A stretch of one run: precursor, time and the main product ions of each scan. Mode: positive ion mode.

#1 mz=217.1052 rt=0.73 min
mz 56.965 intens 49 | mz 80.948 intens 337 | mz 84.081 intens 299 | mz 84.960 intens 999 | mz 102.970 intens 250 | mz 198.964 intens 50 | mz 217.105 intens 606

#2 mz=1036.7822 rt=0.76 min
mz 122.924 intens 803 | mz 242.926 intens 262 | mz 254.900 intens 211 | mz 270.874 intens 328 | mz 322.888 intens 747 | mz 338.862 intens 999 | mz 340.861 intens 676 | mz 356.835 intens 266
mz 390.877 intens 237 | mz 406.850 intens 352 | mz 408.853 intens 251 | mz 458.863 intens 297 | mz 474.837 intens 397 | mz 476.837 intens 402 | mz 526.852 intens 384 | mz 542.825 intens 889
mz 544.825 intens 645 | mz 560.791 intens 356 | mz 594.835 intens 218 | mz 610.810 intens 398 | mz 612.812 intens 324 | mz 628.786 intens 223 | mz 650.692 intens 202 | mz 678.801 intens 258
mz 680.791 intens 257 | mz 696.754 intens 312 | mz 748.787 intens 196 | mz 764.735 intens 277

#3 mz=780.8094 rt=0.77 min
mz 122.925 intens 813 | mz 158.965 intens 115 | mz 242.925 intens 197 | mz 254.901 intens 210 | mz 270.875 intens 768 | mz 272.873 intens 362 | mz 286.849 intens 415 | mz 288.848 intens 439
mz 322.888 intens 227 | mz 338.862 intens 999 | mz 340.861 intens 478 | mz 354.836 intens 630 | mz 356.835 intens 873 | mz 372.807 intens 175 | mz 406.850 intens 211 | mz 424.825 intens 119
mz 430.785 intens 169 | mz 446.762 intens 117 | mz 474.836 intens 207 | mz 486.810 intens 268 | mz 490.811 intens 245 | mz 492.807 intens 312 | mz 542.828 intens 119 | mz 554.800 intens 332
mz 558.798 intens 162 | mz 560.796 intens 132 | mz 622.786 intens 286 | mz 690.778 intens 189

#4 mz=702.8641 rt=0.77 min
mz 90.978 intens 325 | mz 122.926 intens 44 | mz 158.967 intens 389 | mz 226.916 intens 32 | mz 226.928 intens 47 | mz 226.955 intens 999 | mz 294.945 intens 25 | mz 344.829 intens 13
mz 350.841 intens 25 | mz 362.799 intens 10 | mz 362.933 intens 181 | mz 368.852 intens 12 | mz 384.826 intens 26 | mz 386.824 intens 15 | mz 402.799 intens 22 | mz 412.819 intens 14
mz 414.817 intens 12 | mz 430.922 intens 72 | mz 452.818 intens 21 | mz 454.806 intens 12 | mz 470.787 intens 13 | mz 488.772 intens 11 | mz 502.750 intens 24 | mz 504.749 intens 54
mz 520.724 intens 26 | mz 570.770 intens 10 | mz 588.702 intens 11

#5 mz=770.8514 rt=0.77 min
mz 90.976 intens 150 | mz 122.924 intens 83 | mz 158.964 intens 300 | mz 226.952 intens 999 | mz 350.834 intens 56 | mz 362.926 intens 193 | mz 366.811 intens 37 | mz 418.821 intens 41
mz 430.915 intens 174 | mz 434.800 intens 73 | mz 436.798 intens 62 | mz 452.760 intens 35 | mz 470.782 intens 38 | mz 486.767 intens 110 | mz 488.767 intens 64 | mz 502.741 intens 104
mz 504.740 intens 242 | mz 524.722 intens 39 | mz 526.727 intens 59 | mz 542.721 intens 58 | mz 544.731 intens 63 | mz 570.774 intens 37 | mz 572.725 intens 78 | mz 588.727 intens 73
mz 592.717 intens 37 | mz 594.711 intens 70 | mz 610.683 intens 79 | mz 678.668 intens 51

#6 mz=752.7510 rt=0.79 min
mz 174.896 intens 734 | mz 180.904 intens 319 | mz 196.878 intens 671 | mz 212.852 intens 340 | mz 282.854 intens 224 | mz 298.828 intens 236 | mz 320.809 intens 331 | mz 400.778 intens 292
mz 402.812 intens 238 | mz 418.789 intens 238 | mz 422.759 intens 620 | mz 424.755 intens 229 | mz 440.768 intens 510 | mz 458.779 intens 749 | mz 462.750 intens 579 | mz 478.728 intens 264
mz 486.771 intens 417 | mz 502.740 intens 314 | mz 520.732 intens 253 | mz 526.763 intens 246 | mz 538.747 intens 361 | mz 542.729 intens 290 | mz 556.756 intens 473 | mz 576.738 intens 209
mz 580.673 intens 999 | mz 596.647 intens 211 | mz 598.684 intens 459 | mz 698.597 intens 347

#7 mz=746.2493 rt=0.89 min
mz 116.071 intens 54 | mz 128.073 intens 386 | mz 136.064 intens 50 | mz 138.057 intens 254 | mz 168.068 intens 67 | mz 173.095 intens 279 | mz 186.078 intens 75 | mz 191.106 intens 768
mz 257.118 intens 133 | mz 301.145 intens 130 | mz 302.140 intens 115 | mz 320.151 intens 599 | mz 329.142 intens 77 | mz 329.923 intens 43 | mz 412.998 intens 40 | mz 463.213 intens 999
mz 648.286 intens 208

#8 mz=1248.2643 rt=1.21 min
mz 115.987 intens 44 | mz 173.092 intens 155 | mz 198.045 intens 176 | mz 302.135 intens 148 | mz 338.103 intens 123 | mz 339.108 intens 97 | mz 373.175 intens 89 | mz 385.117 intens 135
mz 426.148 intens 156 | mz 427.146 intens 129 | mz 437.114 intens 121 | mz 453.105 intens 162 | mz 471.142 intens 78 | mz 485.135 intens 103 | mz 512.094 intens 106 | mz 516.141 intens 172
mz 516.226 intens 117 | mz 571.216 intens 117 | mz 597.190 intens 92 | mz 615.201 intens 150 | mz 659.198 intens 535 | mz 755.271 intens 134 | mz 756.284 intens 125 | mz 800.272 intens 174
mz 844.265 intens 999 | mz 1019.210 intens 146 | mz 1062.194 intens 129 | mz 1063.198 intens 194

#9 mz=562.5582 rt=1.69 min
mz 136.062 intens 999 | mz 160.922 intens 56 | mz 184.180 intens 52 | mz 249.219 intens 61 | mz 258.057 intens 71 | mz 261.929 intens 60 | mz 312.046 intens 269 | mz 387.452 intens 57
mz 392.009 intens 73

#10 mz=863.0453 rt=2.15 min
mz 136.062 intens 162 | mz 161.857 intens 63 | mz 198.992 intens 81 | mz 222.864 intens 81 | mz 263.123 intens 89 | mz 266.946 intens 92 | mz 312.051 intens 819 | mz 330.060 intens 231
mz 335.007 intens 104 | mz 353.021 intens 110 | mz 387.241 intens 88 | mz 394.007 intens 999 | mz 395.015 intens 160 | mz 480.953 intens 94 | mz 533.997 intens 111 | mz 588.007 intens 96
mz 705.047 intens 310 | mz 803.029 intens 101

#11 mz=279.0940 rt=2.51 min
mz 86.096 intens 113 | mz 111.016 intens 55 | mz 149.024 intens 222 | mz 197.959 intens 68 | mz 219.057 intens 999 | mz 265.822 intens 55 | mz 279.095 intens 593

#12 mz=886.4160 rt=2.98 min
mz 98.060 intens 32 | mz 126.056 intens 30 | mz 195.113 intens 89 | mz 215.771 intens 39 | mz 227.105 intens 232 | mz 296.128 intens 53 | mz 296.161 intens 57 | mz 324.159 intens 383
mz 340.189 intens 79 | mz 409.250 intens 145 | mz 437.245 intens 157 | mz 444.889 intens 39 | mz 522.225 intens 72 | mz 551.290 intens 85 | mz 607.316 intens 46 | mz 635.304 intens 64
mz 653.319 intens 195 | mz 670.348 intens 999 | mz 767.366 intens 54 | mz 886.419 intens 129

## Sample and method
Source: Escherichia coli
Mass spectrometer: Orbitrap ID-X
Sample: medium: M9; extract: methanol pellet extraction; method: Orbitrap ID-X LC-MS/MS
Dataset: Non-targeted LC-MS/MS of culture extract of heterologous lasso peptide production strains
